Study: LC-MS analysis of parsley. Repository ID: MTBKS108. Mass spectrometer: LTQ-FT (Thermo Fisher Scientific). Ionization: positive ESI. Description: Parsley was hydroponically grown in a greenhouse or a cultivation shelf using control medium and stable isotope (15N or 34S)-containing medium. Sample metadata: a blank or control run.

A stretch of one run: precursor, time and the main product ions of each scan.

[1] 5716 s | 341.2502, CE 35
# MAJOR (above 20% of base peak)
323.2225
# MINOR (below 20%)
121.0983	135.1205	142.9964	173.1625	295.2223	299.3495	305.2396	325.1297

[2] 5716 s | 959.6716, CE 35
# MAJOR (above 20% of base peak)
646.3461	801.1352	855.6688	891.8849	913.9872	915.0607	941.0923	941.9395
# MINOR (below 20%)
463.3350	544.1752	679.4924	731.5002	871.5416	927.6927

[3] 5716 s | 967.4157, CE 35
# MAJOR (above 20% of base peak)
697.7130	698.7758	948.7296	950.8085
# MINOR (below 20%)
431.1044	479.2795	626.4066	684.6735	685.6754	739.7465	879.6973	920.5445	921.3854	949.6415

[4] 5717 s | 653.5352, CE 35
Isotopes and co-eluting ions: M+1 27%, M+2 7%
# MAJOR (above 20% of base peak)
635.5764
# MINOR (below 20%)
323.2762	401.2908	403.4525

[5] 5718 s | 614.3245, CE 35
# MAJOR (above 20% of base peak)
344.4145	359.1628	415.2452	509.7067	567.6570	568.6408	595.4755	596.4281	597.4932
# MINOR (below 20%)
348.9298	552.6144	553.5101	555.4955	570.4723

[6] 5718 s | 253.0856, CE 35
# MAJOR (above 20% of base peak)
128.9297	151.0176	225.1072	235.1698
# MINOR (below 20%)
122.9920	136.9689	169.0753	177.1949	207.1746	209.0719	211.0365	217.1521	232.0880	238.0998

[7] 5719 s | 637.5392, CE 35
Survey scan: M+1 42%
# MAJOR (above 20% of base peak)
387.2347	619.4438	620.5255
# MINOR (below 20%)
205.0001	367.3355	369.1700	385.2700	405.0261	406.8217	576.4518	579.3196	596.2266	601.4631	617.1600

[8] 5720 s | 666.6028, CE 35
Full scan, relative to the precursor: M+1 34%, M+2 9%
# MAJOR (above 20% of base peak)
648.7825	649.6977
# MINOR (below 20%)
439.5159	445.2380	471.5331	533.4642	605.6630	607.5794	621.5470	623.4969	625.9968	627.3566	631.3724	650.6102

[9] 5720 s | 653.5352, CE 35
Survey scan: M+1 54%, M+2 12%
# MAJOR (above 20% of base peak)
635.6304
# MINOR (below 20%)
265.3106	323.3658	383.3294	387.1630	389.3622	401.2667	403.3374	599.6859	634.8873

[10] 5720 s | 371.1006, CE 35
# MAJOR (above 20% of base peak)
355.0902
# MINOR (below 20%)
352.3272	353.2996

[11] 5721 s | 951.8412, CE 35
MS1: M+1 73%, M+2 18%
# MAJOR (above 20% of base peak)
698.6838	936.8455	937.8047
# MINOR (below 20%)
431.2015	432.1740	684.5543	697.6493	699.6592	702.4172	935.2939

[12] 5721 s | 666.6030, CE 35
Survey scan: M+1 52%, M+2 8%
# MAJOR (above 20% of base peak)
649.4117
# MINOR (below 20%)
279.2347	311.3007	337.3437	389.3558	403.4763	417.3088	435.3622	465.2127	467.5302	495.7004	621.1293	631.4528	650.6642
